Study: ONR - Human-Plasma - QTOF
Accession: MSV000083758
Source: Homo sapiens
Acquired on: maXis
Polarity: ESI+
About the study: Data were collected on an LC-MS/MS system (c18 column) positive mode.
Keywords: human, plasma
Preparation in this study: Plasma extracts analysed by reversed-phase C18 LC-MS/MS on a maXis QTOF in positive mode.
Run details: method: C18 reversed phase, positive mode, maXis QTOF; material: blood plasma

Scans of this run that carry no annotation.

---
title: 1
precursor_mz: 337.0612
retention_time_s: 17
mz_values: [103.983, 132.002, 134.017, 138.051, 146.018, 147.019, 154.012, 160.033, 164.026, 169.033, 174.010, 175.044, 177.062, 178.009, 182.041, 189.059, 191.075, 203.075, 204.022, 204.080, 205.026, 213.041, 217.055, 221.048, 221.084, 224.990, 231.055, 233.050, 235.065, 243.003, 247.061, 261.046, 279.056, 280.062, 317.057, 337.061]
intensity_values: [75, 617, 57, 180, 594, 39, 38, 169, 53, 75, 35, 316, 36, 350, 76, 72, 61, 406, 841, 68, 69, 51, 161, 115, 106, 45, 103, 295, 63, 40, 76, 143, 854, 70, 128, 999]

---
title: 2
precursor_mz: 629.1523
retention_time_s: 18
mz_values: [160.059, 204.024, 315.079, 337.061, 338.063, 339.065]
intensity_values: [22, 33, 106, 999, 105, 24]

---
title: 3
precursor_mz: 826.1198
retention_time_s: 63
mz_values: [118.063, 146.057, 175.037, 188.069, 189.070, 205.094, 206.109, 209.077, 249.061, 250.065, 622.029, 623.027, 644.003, 645.015]
intensity_values: [28, 27, 26, 327, 37, 115, 29, 52, 110, 26, 999, 128, 24, 28]

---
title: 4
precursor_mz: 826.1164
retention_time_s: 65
mz_values: [159.091, 175.034, 188.069, 189.074, 205.096, 206.104, 249.058, 622.029, 623.032, 624.045, 644.006]
intensity_values: [27, 45, 306, 33, 102, 27, 45, 999, 175, 27, 31]

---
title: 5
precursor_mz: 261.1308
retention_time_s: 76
mz_values: [84.044, 86.096, 261.129]
intensity_values: [50, 103, 999]

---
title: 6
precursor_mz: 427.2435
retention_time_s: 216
mz_values: [69.044, 133.099, 135.115, 140.067, 153.124, 263.173, 427.244]
intensity_values: [55, 73, 88, 61, 62, 195, 999]

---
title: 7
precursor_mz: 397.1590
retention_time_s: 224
mz_values: [80.947, 361.181, 397.159]
intensity_values: [25, 44, 999]

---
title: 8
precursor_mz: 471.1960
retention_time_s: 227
mz_values: [156.077, 254.100, 300.142, 311.082, 353.081, 435.219, 436.219, 471.196]
intensity_values: [58, 30, 42, 48, 24, 97, 45, 999]

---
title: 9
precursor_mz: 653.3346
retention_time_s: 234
mz_values: [135.003, 653.336]
intensity_values: [40, 999]

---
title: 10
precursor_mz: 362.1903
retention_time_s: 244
mz_values: [95.086, 362.188]
intensity_values: [282, 999]

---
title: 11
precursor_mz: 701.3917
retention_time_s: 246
mz_values: [644.013, 699.300, 701.392]
intensity_values: [314, 69, 999]

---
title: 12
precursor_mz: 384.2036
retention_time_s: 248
mz_values: [234.899, 384.205]
intensity_values: [94, 999]

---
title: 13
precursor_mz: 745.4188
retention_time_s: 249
mz_values: [226.948, 664.063, 745.419]
intensity_values: [38, 39, 999]

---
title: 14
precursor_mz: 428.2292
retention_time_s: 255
mz_values: [133.084, 177.114, 233.071, 425.216, 425.728, 426.267, 428.231]
intensity_values: [41, 36, 52, 38, 50, 46, 999]

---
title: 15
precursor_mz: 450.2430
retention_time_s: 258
mz_values: [133.084, 247.087, 304.195, 419.229, 447.233, 447.737, 448.244, 450.242]
intensity_values: [38, 22, 33, 22, 56, 64, 26, 999]

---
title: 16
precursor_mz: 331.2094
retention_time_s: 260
mz_values: [185.082, 199.120, 210.093, 227.086, 227.118, 240.092, 241.095, 242.105, 247.085, 255.112, 256.113, 273.121, 329.192, 331.209]
intensity_values: [39, 36, 67, 37, 153, 119, 79, 60, 72, 570, 66, 47, 95, 999]

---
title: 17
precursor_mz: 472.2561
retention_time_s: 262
mz_values: [89.059, 140.071, 290.209, 469.246, 469.746, 470.244, 472.257]
intensity_values: [34, 28, 43, 51, 28, 40, 999]

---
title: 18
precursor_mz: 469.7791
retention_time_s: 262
mz_values: [215.153, 304.195, 452.266, 467.228]
intensity_values: [622, 630, 810, 999]

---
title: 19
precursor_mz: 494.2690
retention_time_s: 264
mz_values: [89.060, 133.091, 332.220, 439.150, 478.284, 491.162, 491.265, 491.762, 492.167, 492.293, 494.270]
intensity_values: [34, 19, 20, 23, 20, 56, 18, 35, 19, 67, 999]

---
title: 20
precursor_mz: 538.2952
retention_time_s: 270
mz_values: [209.115, 535.286, 538.295]
intensity_values: [42, 28, 999]

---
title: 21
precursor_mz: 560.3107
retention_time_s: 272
mz_values: [133.088, 144.076, 162.997, 199.019, 387.215, 405.230, 557.296, 558.326, 560.310]
intensity_values: [37, 18, 31, 29, 83, 21, 37, 25, 999]

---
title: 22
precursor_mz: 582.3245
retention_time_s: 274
mz_values: [133.086, 579.302, 582.323]
intensity_values: [25, 22, 999]

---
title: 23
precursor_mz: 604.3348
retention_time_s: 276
mz_values: [285.125, 299.142, 300.139, 604.335]
intensity_values: [44, 82, 50, 999]

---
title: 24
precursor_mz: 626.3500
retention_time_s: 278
mz_values: [89.058, 246.921, 392.965, 393.971, 394.976, 414.985, 415.983, 476.998, 477.999, 478.988, 540.018, 541.008, 542.015, 558.027, 559.017, 560.023, 622.027, 623.033, 624.033, 626.351]
intensity_values: [25, 21, 26, 43, 21, 23, 28, 22, 22, 48, 24, 194, 26, 28, 54, 27, 62, 999, 274, 339]

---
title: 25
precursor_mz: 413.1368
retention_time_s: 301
mz_values: [105.069, 142.937, 144.932, 145.100, 155.082, 157.095, 189.127, 197.132, 213.163, 253.193, 254.197, 271.205]
intensity_values: [22, 999, 43, 32, 21, 31, 21, 44, 106, 111, 57, 48]

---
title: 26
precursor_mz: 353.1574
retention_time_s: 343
mz_values: [93.069, 95.085, 107.084, 133.101, 145.099, 159.119, 173.134, 213.161, 219.145, 239.177, 247.165, 353.155]
intensity_values: [76, 97, 64, 68, 118, 89, 58, 168, 55, 64, 76, 999]

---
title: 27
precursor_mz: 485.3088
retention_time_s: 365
mz_values: [483.292, 485.308]
intensity_values: [108, 999]

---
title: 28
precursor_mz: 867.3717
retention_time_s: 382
mz_values: [437.189, 438.195, 453.165, 454.171, 455.169]
intensity_values: [51, 70, 999, 263, 145]

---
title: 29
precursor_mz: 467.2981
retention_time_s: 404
mz_values: [84.082, 465.235, 465.282, 467.298]
intensity_values: [43, 42, 210, 999]

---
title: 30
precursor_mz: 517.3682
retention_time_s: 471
mz_values: [80.947, 317.205, 343.221, 517.374]
intensity_values: [39, 49, 58, 999]

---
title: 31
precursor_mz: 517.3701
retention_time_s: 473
mz_values: [128.955, 315.191, 343.221, 368.351, 482.295, 517.369]
intensity_values: [42, 69, 129, 40, 40, 999]

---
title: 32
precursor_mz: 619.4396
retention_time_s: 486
mz_values: [245.936, 248.921, 248.976, 267.939, 269.937, 274.933, 285.952, 289.942, 290.924, 311.945, 317.205, 321.236, 329.954, 331.951, 333.945, 351.960, 352.942, 353.962, 354.938, 371.973, 373.965, 393.971, 395.963, 413.979, 415.971, 435.987, 455.986, 457.994, 475.995, 476.997, 477.989, 478.990, 540.006, 541.005, 558.017, 619.441]
intensity_values: [31, 25, 38, 22, 33, 24, 20, 41, 23, 23, 30, 36, 23, 79, 28, 67, 35, 23, 21, 26, 34, 126, 32, 93, 76, 21, 140, 20, 178, 23, 321, 29, 707, 52, 262, 999]

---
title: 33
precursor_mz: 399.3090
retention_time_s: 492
mz_values: [121.100, 311.293, 312.298, 343.224, 399.307]
intensity_values: [26, 132, 43, 138, 999]

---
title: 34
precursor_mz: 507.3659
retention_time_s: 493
mz_values: [191.104, 279.236, 294.249, 319.108, 331.220, 339.251, 340.255, 375.174, 389.225, 453.217, 454.216, 471.304, 505.300, 505.353, 507.367]
intensity_values: [69, 68, 69, 84, 114, 999, 214, 93, 70, 287, 145, 75, 100, 263, 695]

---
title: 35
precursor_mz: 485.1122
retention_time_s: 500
mz_values: [135.115, 153.128, 167.140, 171.137, 245.225, 262.149, 263.046, 281.245, 319.109, 320.106, 337.133, 375.172, 376.176, 431.237, 449.257, 451.306, 485.113]
intensity_values: [89, 141, 34, 68, 60, 64, 473, 47, 480, 66, 36, 999, 136, 95, 34, 98, 184]

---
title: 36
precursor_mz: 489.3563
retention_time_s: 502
mz_values: [95.084, 109.100, 111.116, 119.084, 128.951, 135.114, 141.126, 153.127, 245.224, 253.255, 263.046, 264.051, 264.238, 281.057, 319.110, 320.113, 375.173, 376.173, 429.295, 431.235, 451.303, 473.361, 487.343, 489.356]
intensity_values: [48, 45, 102, 45, 40, 102, 51, 96, 62, 42, 347, 52, 53, 51, 681, 155, 931, 164, 51, 72, 155, 62, 239, 999]

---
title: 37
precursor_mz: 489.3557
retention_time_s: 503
mz_values: [153.128, 217.082, 219.175, 263.046, 319.107, 320.110, 371.249, 375.173, 376.173, 432.232, 439.357, 455.345, 473.337, 487.347, 489.354]
intensity_values: [43, 35, 32, 159, 267, 45, 61, 442, 59, 30, 30, 33, 37, 137, 999]

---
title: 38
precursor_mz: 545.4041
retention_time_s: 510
mz_values: [507.301, 511.341, 542.399, 543.397, 545.402]
intensity_values: [24, 27, 17, 30, 999]

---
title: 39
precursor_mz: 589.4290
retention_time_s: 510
mz_values: [140.904, 198.864, 519.265, 587.549, 589.429]
intensity_values: [54, 40, 81, 705, 999]

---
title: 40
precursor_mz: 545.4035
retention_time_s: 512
mz_values: [487.286, 543.351, 543.396, 545.400]
intensity_values: [39, 27, 46, 999]
